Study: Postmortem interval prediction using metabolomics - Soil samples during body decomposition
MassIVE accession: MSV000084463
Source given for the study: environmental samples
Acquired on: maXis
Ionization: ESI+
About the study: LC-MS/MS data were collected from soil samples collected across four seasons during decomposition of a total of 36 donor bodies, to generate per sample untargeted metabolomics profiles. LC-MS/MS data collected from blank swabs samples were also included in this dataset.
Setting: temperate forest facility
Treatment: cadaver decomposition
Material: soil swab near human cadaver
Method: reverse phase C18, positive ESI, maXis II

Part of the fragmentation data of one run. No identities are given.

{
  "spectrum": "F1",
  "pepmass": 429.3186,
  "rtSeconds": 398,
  "ms2": [[85.105, 4], [97.028, 2], [111.120, 2], [133.056, 3], [159.119, 2], [175.085, 4], [177.107, 3], [199.118, 2], [239.138, 3], [243.143, 2], [255.221, 2], [265.236, 2], [269.178, 2], [281.252, 2], [325.143, 2], [339.169, 2], [409.350, 3], [411.216, 2], [411.342, 5], [414.318, 2], [427.286, 2], [429.317, 100]]
}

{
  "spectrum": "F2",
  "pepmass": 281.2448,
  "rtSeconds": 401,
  "ms2": [[95.088, 41], [97.104, 47], [109.065, 27], [109.098, 49], [111.081, 30], [113.099, 27], [123.116, 46], [135.117, 44], [139.109, 37], [143.104, 36], [155.107, 27], [161.136, 42], [175.152, 30], [177.161, 39], [179.137, 54], [181.156, 56], [193.157, 36], [245.228, 100], [246.227, 44], [263.232, 98], [264.241, 30], [265.256, 33]]
}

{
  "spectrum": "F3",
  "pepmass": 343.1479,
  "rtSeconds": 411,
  "ms2": [[86.058, 4], [104.956, 6], [105.008, 6], [105.035, 20], [109.090, 5], [121.103, 6], [145.092, 4], [163.027, 4], [163.074, 100], [164.077, 13], [165.073, 7], [187.142, 5], [201.107, 4], [201.141, 3], [341.195, 5], [341.268, 9]]
}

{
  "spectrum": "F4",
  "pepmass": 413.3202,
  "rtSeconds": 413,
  "ms2": [[105.073, 6], [129.056, 3], [162.061, 3], [185.129, 4], [189.109, 3], [195.133, 3], [209.101, 3], [223.169, 2], [227.180, 2], [231.045, 3], [257.235, 3], [265.218, 3], [330.276, 3], [355.207, 3], [377.244, 2], [385.195, 3], [393.343, 4], [395.279, 3], [411.288, 3], [411.315, 7], [411.364, 5], [413.322, 100]]
}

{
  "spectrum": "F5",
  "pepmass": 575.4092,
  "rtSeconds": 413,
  "ms2": [[163.077, 5], [243.178, 2], [261.110, 3], [337.099, 5], [365.132, 6], [366.139, 2], [397.342, 66], [398.350, 14], [399.350, 3], [415.311, 2], [415.353, 3], [573.168, 2], [573.346, 3], [573.378, 2], [575.408, 100]]
}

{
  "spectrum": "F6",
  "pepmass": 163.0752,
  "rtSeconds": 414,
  "ms2": [[105.038, 22], [106.038, 16], [163.079, 100]]
}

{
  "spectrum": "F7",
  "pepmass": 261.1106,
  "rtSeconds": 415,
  "ms2": [[181.015, 7], [261.111, 100]]
}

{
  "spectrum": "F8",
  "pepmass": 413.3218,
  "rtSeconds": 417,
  "ms2": [[97.110, 5], [158.087, 3], [170.105, 3], [176.114, 4], [189.106, 5], [199.162, 4], [213.135, 4], [241.200, 4], [255.245, 3], [262.256, 3], [269.194, 5], [285.237, 5], [295.232, 4], [297.261, 4], [371.183, 3], [393.328, 4], [395.327, 4], [397.364, 4], [411.281, 5], [411.321, 4], [411.362, 3], [413.322, 100]]
}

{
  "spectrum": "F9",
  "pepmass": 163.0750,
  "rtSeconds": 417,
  "ms2": [[105.031, 45], [163.078, 100]]
}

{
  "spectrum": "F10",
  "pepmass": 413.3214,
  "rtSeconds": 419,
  "ms2": [[99.078, 3], [105.066, 3], [125.090, 4], [171.116, 2], [201.152, 2], [203.151, 3], [225.155, 3], [239.162, 2], [243.202, 3], [247.206, 3], [287.259, 3], [289.153, 2], [291.190, 4], [353.248, 3], [379.266, 3], [395.290, 4], [397.319, 5], [397.356, 3], [405.300, 2], [411.284, 2], [411.353, 12], [413.318, 100]]
}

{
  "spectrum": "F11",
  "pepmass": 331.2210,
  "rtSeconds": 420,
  "ms2": [[97.104, 10], [105.024, 15], [111.115, 14], [125.127, 10], [149.060, 100], [151.094, 20], [152.121, 11], [157.046, 15], [171.078, 11], [173.122, 13], [176.099, 15], [191.175, 10], [195.175, 12], [237.220, 9], [243.122, 10], [255.161, 11], [293.253, 9], [311.247, 11], [312.270, 9], [313.282, 10], [315.129, 28], [331.217, 41]]
}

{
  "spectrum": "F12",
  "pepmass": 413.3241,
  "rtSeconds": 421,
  "ms2": [[105.076, 4], [106.074, 4], [121.097, 3], [123.039, 4], [133.104, 5], [193.099, 4], [199.156, 4], [202.128, 5], [210.090, 3], [233.178, 3], [255.203, 4], [272.163, 3], [272.211, 3], [283.184, 3], [349.292, 5], [379.304, 3], [395.333, 6], [395.374, 7], [396.291, 4], [411.251, 6], [411.353, 21], [413.320, 100]]
}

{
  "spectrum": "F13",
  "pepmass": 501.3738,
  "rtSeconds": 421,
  "ms2": [[153.054, 6], [191.181, 3], [195.016, 4], [201.118, 4], [203.112, 4], [218.166, 3], [237.167, 4], [245.107, 5], [245.230, 3], [281.152, 4], [327.214, 6], [328.287, 4], [331.247, 4], [343.228, 5], [385.173, 3], [387.184, 3], [429.320, 6], [458.336, 3], [481.320, 7], [499.196, 4], [499.342, 11], [501.377, 100]]
}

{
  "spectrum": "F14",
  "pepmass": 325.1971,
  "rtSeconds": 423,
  "ms2": [[97.093, 64], [109.103, 68], [121.083, 71], [141.115, 74], [157.110, 86], [166.072, 46], [169.131, 78], [171.079, 86], [181.105, 67], [187.098, 69], [203.097, 60], [211.168, 35], [233.142, 47], [281.218, 100], [288.267, 67], [293.067, 32], [308.276, 82], [323.085, 17], [323.111, 72], [323.163, 62], [323.195, 36]]
}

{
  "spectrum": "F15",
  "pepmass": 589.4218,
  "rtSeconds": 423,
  "ms2": [[99.077, 3], [121.091, 3], [208.101, 2], [233.218, 2], [236.145, 3], [271.208, 2], [277.220, 3], [293.206, 4], [295.183, 2], [337.090, 3], [350.104, 2], [365.020, 2], [409.354, 4], [410.350, 2], [411.360, 2], [551.405, 3], [553.338, 3], [571.402, 2], [586.426, 3], [587.337, 3], [587.404, 7], [589.429, 100]]
}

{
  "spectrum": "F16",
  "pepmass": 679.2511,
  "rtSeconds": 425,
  "ms2": [[317.218, 3], [337.104, 53], [338.107, 15], [365.134, 100], [366.130, 19], [367.127, 3], [677.249, 4], [677.479, 17]]
}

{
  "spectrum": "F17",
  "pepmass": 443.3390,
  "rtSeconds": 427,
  "ms2": [[109.065, 47], [113.072, 100], [159.113, 46], [169.105, 68], [174.114, 41], [177.175, 40], [179.106, 40], [189.123, 78], [200.145, 36], [245.219, 46], [253.209, 37], [264.262, 47], [273.262, 42], [325.287, 42], [383.270, 42], [387.327, 49], [390.137, 42], [407.305, 46], [423.310, 76], [425.334, 71], [426.299, 37], [441.315, 76]]
}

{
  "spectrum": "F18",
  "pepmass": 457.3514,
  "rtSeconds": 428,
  "ms2": [[81.073, 3], [119.045, 3], [149.075, 3], [167.110, 3], [189.089, 4], [203.161, 4], [217.162, 3], [245.178, 4], [248.084, 3], [259.245, 3], [279.231, 4], [283.217, 4], [285.222, 3], [324.073, 3], [325.261, 5], [325.294, 4], [411.324, 7], [437.336, 5], [439.362, 4], [440.363, 3], [455.348, 12], [457.351, 100]]
}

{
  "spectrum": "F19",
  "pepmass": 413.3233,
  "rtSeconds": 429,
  "ms2": [[97.052, 3], [97.106, 4], [137.100, 2], [163.150, 3], [173.132, 2], [181.137, 2], [185.136, 3], [189.109, 4], [195.100, 2], [209.018, 2], [210.145, 2], [215.135, 3], [257.221, 2], [265.267, 2], [329.315, 3], [393.336, 2], [394.257, 3], [394.350, 4], [395.323, 3], [397.324, 2], [411.356, 13], [413.319, 100]]
}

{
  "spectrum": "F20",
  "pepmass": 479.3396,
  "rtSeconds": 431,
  "ms2": [[121.102, 7], [123.073, 11], [137.054, 11], [167.070, 9], [169.091, 10], [182.122, 6], [206.915, 8], [207.098, 100], [208.104, 10], [225.122, 8], [233.154, 8], [259.168, 9], [277.208, 7], [319.226, 12], [325.194, 22], [335.221, 10], [407.337, 6], [459.321, 7], [477.231, 20], [477.295, 13], [477.349, 7], [479.338, 49]]
}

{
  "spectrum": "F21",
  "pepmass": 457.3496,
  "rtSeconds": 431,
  "ms2": [[83.090, 9], [105.086, 11], [163.152, 7], [187.136, 8], [212.141, 7], [217.187, 9], [223.156, 9], [225.141, 7], [281.234, 9], [305.209, 9], [313.270, 8], [315.235, 18], [326.297, 7], [349.261, 7], [405.314, 10], [411.325, 8], [425.336, 13], [437.320, 7], [438.324, 7], [439.345, 17], [455.317, 10], [457.348, 100]]
}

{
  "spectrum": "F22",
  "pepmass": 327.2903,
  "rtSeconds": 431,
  "ms2": [[95.077, 18], [97.107, 24], [133.103, 21], [151.107, 17], [167.162, 27], [181.203, 20], [183.177, 19], [197.161, 23], [207.143, 16], [209.191, 22], [211.137, 23], [217.186, 15], [253.072, 16], [273.245, 15], [281.284, 25], [291.183, 21], [308.183, 18], [309.188, 26], [325.157, 44], [325.200, 100], [325.269, 63], [327.295, 49]]
}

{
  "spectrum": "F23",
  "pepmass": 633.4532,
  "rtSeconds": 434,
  "ms2": [[178.085, 3], [219.129, 3], [233.180, 3], [279.216, 3], [292.200, 2], [309.111, 3], [311.270, 3], [317.203, 2], [333.223, 3], [337.060, 3], [337.102, 10], [338.107, 4], [339.108, 3], [340.256, 3], [352.249, 3], [393.228, 4], [599.465, 3], [630.468, 4], [631.252, 5], [631.310, 3], [631.424, 18], [633.448, 100]]
}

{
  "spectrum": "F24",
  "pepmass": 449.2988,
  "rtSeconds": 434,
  "ms2": [[131.111, 13], [136.127, 15], [171.114, 22], [179.050, 18], [187.150, 12], [191.180, 18], [195.101, 15], [207.120, 12], [209.091, 13], [277.225, 16], [315.198, 18], [321.247, 16], [405.323, 14], [410.352, 13], [413.336, 12], [420.279, 15], [429.312, 21], [431.318, 17], [447.229, 16], [447.313, 53], [447.397, 17], [449.295, 100]]
}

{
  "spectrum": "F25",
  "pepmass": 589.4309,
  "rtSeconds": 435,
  "ms2": [[137.086, 3], [159.110, 3], [203.179, 3], [207.053, 4], [222.134, 3], [223.090, 2], [243.209, 3], [247.091, 2], [277.215, 2], [279.231, 3], [337.102, 3], [393.358, 2], [394.356, 3], [411.362, 19], [412.350, 4], [412.370, 3], [429.365, 3], [498.238, 3], [525.307, 3], [587.306, 5], [587.363, 4], [589.426, 100]]
}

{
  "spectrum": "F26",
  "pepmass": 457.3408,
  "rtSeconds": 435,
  "ms2": [[121.101, 12], [192.159, 12], [205.153, 10], [215.142, 14], [265.211, 10], [275.257, 14], [283.195, 12], [327.261, 11], [379.280, 13], [395.325, 25], [409.299, 11], [413.352, 13], [414.384, 12], [421.311, 12], [421.349, 27], [422.315, 12], [423.346, 13], [437.328, 24], [439.356, 61], [440.329, 11], [440.357, 16], [455.345, 100]]
}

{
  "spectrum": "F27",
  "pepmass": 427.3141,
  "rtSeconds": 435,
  "ms2": [[95.086, 46], [99.037, 52], [127.078, 36], [143.068, 66], [161.082, 42], [169.115, 40], [177.118, 49], [180.981, 45], [219.128, 46], [231.173, 51], [247.240, 36], [252.177, 45], [254.128, 39], [263.196, 54], [271.173, 42], [283.264, 67], [353.280, 40], [363.256, 52], [407.354, 66], [409.341, 100], [411.357, 38], [425.321, 42]]
}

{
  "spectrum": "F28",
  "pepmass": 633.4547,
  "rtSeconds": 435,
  "ms2": [[211.118, 5], [227.162, 7], [265.123, 6], [277.209, 6], [292.202, 5], [302.173, 6], [309.264, 5], [316.186, 5], [319.183, 5], [333.229, 6], [335.108, 5], [335.154, 7], [337.093, 13], [349.229, 6], [351.224, 7], [395.193, 7], [459.288, 8], [613.389, 6], [630.398, 6], [631.363, 21], [631.430, 40], [633.454, 100]]
}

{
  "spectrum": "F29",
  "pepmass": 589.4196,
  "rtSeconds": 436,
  "ms2": [[163.153, 5], [177.167, 5], [189.165, 5], [193.089, 5], [217.161, 5], [249.173, 5], [265.134, 6], [278.225, 6], [279.222, 5], [293.131, 5], [307.050, 5], [309.138, 5], [309.325, 5], [337.102, 6], [365.144, 5], [411.315, 11], [411.364, 19], [412.354, 5], [587.272, 5], [587.301, 9], [587.368, 9], [589.426, 100]]
}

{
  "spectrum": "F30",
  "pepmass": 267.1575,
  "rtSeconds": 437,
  "ms2": [[97.093, 35], [121.104, 46], [137.946, 16], [151.145, 39], [155.043, 74], [159.095, 47], [199.113, 12], [203.012, 32], [203.104, 48], [207.067, 57], [223.135, 34], [248.190, 27], [249.140, 100], [249.206, 36], [265.165, 53], [265.252, 31]]
}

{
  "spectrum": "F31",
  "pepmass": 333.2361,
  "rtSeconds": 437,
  "ms2": [[149.059, 44], [150.044, 5], [150.060, 4], [202.116, 6], [239.241, 8], [286.222, 2], [292.262, 3], [317.212, 4], [331.258, 3], [333.235, 100]]
}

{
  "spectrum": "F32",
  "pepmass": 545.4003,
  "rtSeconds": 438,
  "ms2": [[99.042, 12], [99.082, 7], [109.091, 5], [151.099, 5], [161.137, 5], [211.098, 5], [226.150, 5], [231.014, 5], [233.082, 8], [247.116, 6], [261.095, 6], [261.141, 5], [333.244, 5], [337.046, 7], [337.098, 17], [338.110, 7], [371.251, 5], [528.401, 5], [529.299, 8], [530.348, 6], [543.362, 10], [545.401, 100]]
}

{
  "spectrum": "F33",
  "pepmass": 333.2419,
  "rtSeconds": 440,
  "ms2": [[149.057, 100], [150.067, 39], [240.239, 18], [240.267, 15], [255.233, 22], [293.262, 12], [315.090, 20]]
}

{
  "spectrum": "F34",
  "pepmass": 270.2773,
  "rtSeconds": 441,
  "ms2": [[85.104, 11], [116.079, 6], [153.127, 6], [166.122, 5], [193.169, 5], [220.219, 2], [270.280, 100]]
}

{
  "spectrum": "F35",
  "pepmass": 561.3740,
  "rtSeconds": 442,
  "ms2": [[148.089, 8], [165.090, 11], [207.137, 42], [208.119, 8], [233.081, 12], [233.136, 9], [249.144, 58], [250.151, 19], [266.168, 11], [267.111, 12], [267.154, 62], [268.159, 33], [298.126, 21], [298.209, 8], [335.174, 9], [335.218, 36], [349.234, 10], [391.122, 8], [501.346, 12], [559.326, 9], [559.366, 16], [561.379, 100]]
}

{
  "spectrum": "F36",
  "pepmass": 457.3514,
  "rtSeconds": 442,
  "ms2": [[120.086, 9], [165.091, 9], [175.066, 10], [191.106, 10], [209.117, 14], [217.150, 10], [231.208, 10], [239.208, 8], [245.150, 10], [251.165, 12], [255.215, 10], [255.836, 8], [261.260, 8], [321.254, 8], [411.301, 8], [419.376, 10], [423.259, 9], [437.361, 13], [439.338, 10], [454.311, 8], [455.327, 14], [457.355, 100]]
}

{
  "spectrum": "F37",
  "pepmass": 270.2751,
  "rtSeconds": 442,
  "ms2": [[127.072, 19], [171.078, 14], [191.172, 10], [197.120, 8], [217.114, 18], [223.205, 16], [251.206, 16], [270.272, 100]]
}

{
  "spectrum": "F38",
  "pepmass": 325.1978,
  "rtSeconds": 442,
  "ms2": [[167.073, 7], [170.068, 5], [183.117, 20], [226.141, 17], [245.227, 18], [263.197, 20], [291.255, 13], [293.203, 26], [305.226, 17], [307.282, 20], [323.290, 21], [325.193, 100]]
}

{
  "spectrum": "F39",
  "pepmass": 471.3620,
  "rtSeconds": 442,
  "ms2": [[95.043, 8], [121.096, 8], [139.112, 7], [151.143, 6], [157.081, 8], [167.168, 6], [171.100, 14], [183.122, 11], [185.101, 7], [189.113, 100], [190.115, 16], [196.986, 10], [214.149, 15], [218.146, 7], [244.177, 6], [279.232, 20], [297.232, 6], [300.242, 6], [321.359, 9], [400.228, 7], [468.359, 9], [469.355, 8]]
}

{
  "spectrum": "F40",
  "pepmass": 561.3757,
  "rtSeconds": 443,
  "ms2": [[154.074, 5], [173.129, 5], [183.079, 5], [186.113, 5], [207.098, 8], [207.136, 25], [249.106, 8], [249.148, 28], [251.114, 9], [265.084, 5], [267.155, 36], [268.154, 6], [298.146, 7], [335.214, 15], [336.213, 5], [337.099, 5], [484.385, 5], [501.361, 7], [543.490, 5], [559.275, 5], [559.371, 22], [561.378, 100]]
}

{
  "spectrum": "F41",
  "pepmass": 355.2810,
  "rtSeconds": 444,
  "ms2": [[107.084, 38], [111.065, 20], [113.084, 47], [125.092, 29], [145.093, 44], [185.105, 51], [187.092, 41], [207.166, 44], [247.239, 23], [280.253, 32], [282.180, 21], [313.283, 73], [320.304, 29], [331.289, 85], [331.327, 45], [332.310, 100], [336.306, 38], [336.337, 30], [339.297, 26], [349.309, 39], [353.208, 26], [353.267, 34]]
}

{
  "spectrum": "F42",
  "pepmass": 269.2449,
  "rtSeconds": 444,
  "ms2": [[97.106, 33], [99.078, 40], [99.112, 28], [121.099, 59], [123.081, 24], [129.098, 29], [139.061, 21], [139.141, 33], [140.121, 21], [149.124, 31], [153.137, 47], [167.145, 67], [177.152, 28], [185.136, 22], [195.173, 49], [209.183, 29], [213.161, 22], [233.206, 21], [233.224, 24], [234.229, 41], [251.229, 100], [269.248, 86]]
}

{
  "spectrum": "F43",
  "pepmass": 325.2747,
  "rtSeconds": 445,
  "ms2": [[85.056, 86], [111.094, 94], [121.093, 57], [127.110, 48], [135.117, 57], [153.128, 74], [177.157, 64], [185.077, 21], [191.187, 24], [193.187, 86], [237.198, 100], [247.239, 57], [252.188, 43], [266.216, 61], [279.171, 62], [307.077, 33], [308.267, 65], [309.259, 80], [310.216, 70], [323.275, 38], [325.279, 99]]
}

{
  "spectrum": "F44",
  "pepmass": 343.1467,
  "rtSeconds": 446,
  "ms2": [[97.104, 9], [105.035, 24], [106.040, 8], [163.022, 8], [163.072, 100], [164.077, 14], [165.084, 7], [173.131, 3], [261.131, 8], [323.196, 3], [326.213, 7], [341.161, 5], [341.295, 4]]
}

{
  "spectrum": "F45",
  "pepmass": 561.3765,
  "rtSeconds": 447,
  "ms2": [[99.075, 12], [107.077, 13], [115.074, 11], [166.049, 13], [175.125, 16], [207.138, 25], [234.153, 13], [249.145, 23], [251.123, 17], [253.165, 11], [267.159, 40], [268.163, 23], [269.173, 11], [269.211, 11], [289.174, 11], [298.130, 24], [335.220, 41], [337.218, 11], [559.305, 24], [559.353, 20], [559.396, 28], [561.373, 100]]
}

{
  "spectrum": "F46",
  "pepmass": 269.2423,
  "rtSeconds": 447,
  "ms2": [[105.031, 62], [111.085, 93], [121.105, 95], [130.078, 61], [135.102, 57], [135.119, 51], [141.089, 80], [163.136, 51], [163.151, 64], [167.130, 100], [167.154, 84], [181.158, 52], [197.188, 47], [199.164, 51], [202.095, 65], [209.194, 88], [226.130, 36], [233.195, 53], [251.219, 96], [251.235, 94], [251.259, 47], [252.188, 49]]
}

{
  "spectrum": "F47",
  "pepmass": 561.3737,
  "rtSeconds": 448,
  "ms2": [[187.154, 10], [207.132, 33], [249.148, 28], [250.089, 16], [250.150, 30], [251.116, 26], [265.139, 12], [266.141, 17], [267.155, 56], [268.167, 11], [284.075, 10], [284.139, 12], [322.226, 10], [337.080, 13], [423.257, 10], [501.341, 14], [502.371, 11], [510.905, 12], [526.477, 11], [536.239, 11], [559.384, 41], [561.377, 100]]
}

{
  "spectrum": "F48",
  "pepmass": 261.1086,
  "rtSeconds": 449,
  "ms2": [[223.778, 100], [258.786, 49]]
}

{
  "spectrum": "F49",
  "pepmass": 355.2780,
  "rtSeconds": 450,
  "ms2": [[117.071, 15], [151.148, 23], [167.105, 25], [176.039, 7], [222.050, 20], [231.123, 4], [253.280, 5], [257.131, 16], [286.791, 24], [308.274, 18], [312.272, 13], [331.236, 14], [331.298, 21], [332.277, 15], [337.302, 22], [353.306, 27], [355.277, 100]]
}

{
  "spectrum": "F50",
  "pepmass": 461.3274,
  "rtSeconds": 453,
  "ms2": [[95.085, 33], [185.136, 20], [189.085, 18], [229.116, 18], [285.229, 19], [299.265, 18], [328.250, 20], [400.304, 21], [401.312, 18], [402.300, 18], [415.299, 20], [415.321, 20], [416.320, 27], [441.329, 23], [441.372, 24], [443.307, 100], [444.314, 43], [445.350, 19], [445.369, 21], [459.335, 30], [459.374, 29], [461.326, 47]]
}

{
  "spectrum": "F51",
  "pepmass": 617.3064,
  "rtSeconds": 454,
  "ms2": [[189.111, 7], [259.028, 8], [269.137, 17], [271.203, 8], [307.179, 5], [315.093, 25], [315.296, 5], [317.104, 7], [324.202, 5], [333.108, 11], [337.064, 7], [337.100, 12], [351.148, 6], [389.180, 12], [543.223, 10], [561.186, 7], [561.233, 7], [599.451, 6], [615.357, 8], [615.437, 14], [615.493, 5], [617.308, 100]]
}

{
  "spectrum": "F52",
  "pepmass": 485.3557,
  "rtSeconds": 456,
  "ms2": [[109.105, 10], [111.083, 11], [139.109, 9], [161.135, 12], [165.139, 9], [191.189, 13], [193.119, 8], [217.163, 10], [231.111, 19], [232.122, 10], [251.199, 8], [282.223, 8], [293.204, 13], [313.270, 9], [331.175, 8], [425.335, 24], [426.354, 20], [466.359, 10], [467.365, 12], [482.330, 14], [483.334, 25], [485.356, 100]]
}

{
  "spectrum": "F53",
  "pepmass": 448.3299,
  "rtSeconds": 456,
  "ms2": [[82.071, 29], [95.088, 53], [191.141, 36], [195.105, 28], [209.128, 38], [302.220, 29], [303.223, 41], [319.220, 59], [385.360, 29], [393.334, 42], [394.360, 31], [411.311, 31], [411.362, 58], [413.340, 42], [427.356, 32], [429.277, 36], [429.342, 50], [429.376, 79], [431.352, 100], [446.192, 29], [446.249, 29], [446.334, 58]]
}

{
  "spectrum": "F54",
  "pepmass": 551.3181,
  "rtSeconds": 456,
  "ms2": [[97.104, 1], [119.088, 1], [169.064, 1], [179.132, 1], [241.103, 1], [256.190, 1], [287.152, 1], [421.164, 1], [449.246, 3], [450.234, 1], [451.277, 3], [452.213, 1], [477.240, 5], [495.254, 2], [509.309, 1], [531.365, 1], [537.450, 1], [548.354, 2], [548.416, 1], [549.324, 6], [549.375, 12], [551.317, 100]]
}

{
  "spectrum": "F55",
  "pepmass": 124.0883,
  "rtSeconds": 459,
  "ms2": [[83.051, 13], [107.095, 5], [124.086, 100]]
}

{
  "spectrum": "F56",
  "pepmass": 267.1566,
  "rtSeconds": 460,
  "ms2": [[109.098, 21], [125.095, 15], [153.128, 16], [193.203, 27], [201.071, 11], [221.144, 14], [233.080, 21], [249.145, 21], [251.114, 14], [251.233, 21], [265.134, 15], [267.153, 100]]
}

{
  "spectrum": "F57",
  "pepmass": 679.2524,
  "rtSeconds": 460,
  "ms2": [[227.121, 5], [285.086, 3], [337.100, 60], [338.106, 11], [339.105, 5], [343.236, 3], [365.055, 8], [365.133, 100], [366.064, 3], [366.140, 25], [676.444, 7], [677.428, 10]]
}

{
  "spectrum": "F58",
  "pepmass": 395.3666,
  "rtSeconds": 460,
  "ms2": [[109.097, 74], [132.102, 100], [183.085, 63], [184.116, 48], [187.129, 68], [196.120, 44], [241.204, 51], [243.226, 50], [264.240, 56], [269.230, 61], [271.117, 53], [275.256, 79], [315.174, 70], [315.299, 49], [357.256, 53], [372.199, 67], [376.292, 51], [377.294, 91], [393.219, 47], [393.258, 47], [393.332, 43], [393.371, 46]]
}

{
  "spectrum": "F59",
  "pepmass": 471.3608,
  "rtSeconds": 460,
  "ms2": [[105.850, 22], [121.099, 24], [159.110, 28], [173.121, 27], [177.170, 20], [189.160, 31], [201.126, 28], [211.151, 20], [213.107, 20], [219.109, 21], [231.126, 20], [243.131, 22], [261.099, 25], [275.185, 23], [279.223, 26], [299.201, 21], [325.235, 20], [335.240, 24], [453.379, 22], [469.307, 32], [469.353, 34], [471.365, 100]]
}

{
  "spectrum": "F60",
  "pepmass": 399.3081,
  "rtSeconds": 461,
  "ms2": [[93.068, 11], [97.066, 11], [98.070, 17], [109.104, 13], [121.090, 11], [125.019, 19], [125.060, 67], [143.068, 100], [161.076, 19], [209.083, 16], [213.145, 14], [213.169, 12], [239.233, 49], [265.233, 11], [365.224, 12], [379.336, 12], [381.347, 11], [383.301, 15], [384.224, 11], [397.277, 12], [397.308, 21], [397.379, 11]]
}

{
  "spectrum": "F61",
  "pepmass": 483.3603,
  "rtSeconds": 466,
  "ms2": [[95.084, 8], [97.099, 10], [116.112, 3], [123.117, 5], [125.096, 12], [133.106, 4], [135.084, 6], [168.084, 4], [171.103, 14], [189.108, 19], [207.140, 4], [221.222, 4], [227.124, 8], [228.123, 4], [278.036, 4], [285.202, 4], [366.305, 7], [480.310, 4], [481.214, 5], [481.280, 5], [481.345, 18], [483.366, 100]]
}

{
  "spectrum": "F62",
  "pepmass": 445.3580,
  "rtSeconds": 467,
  "ms2": [[125.136, 9], [129.062, 9], [135.113, 11], [137.061, 10], [162.101, 9], [179.073, 16], [237.171, 11], [242.009, 9], [249.186, 11], [269.195, 15], [271.194, 14], [273.176, 13], [287.186, 14], [303.226, 100], [409.318, 16], [410.351, 17], [425.324, 17], [427.368, 24], [443.285, 18], [443.320, 22], [443.345, 26], [445.364, 73]]
}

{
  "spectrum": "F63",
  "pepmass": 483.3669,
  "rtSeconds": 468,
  "ms2": [[99.084, 11], [113.067, 7], [125.076, 10], [151.101, 8], [164.124, 8], [165.090, 8], [171.117, 7], [173.114, 12], [211.138, 7], [227.127, 19], [229.092, 7], [247.110, 7], [263.236, 9], [301.217, 8], [366.306, 13], [367.276, 8], [390.227, 8], [463.282, 7], [466.302, 7], [480.348, 9], [481.355, 31], [483.367, 100]]
}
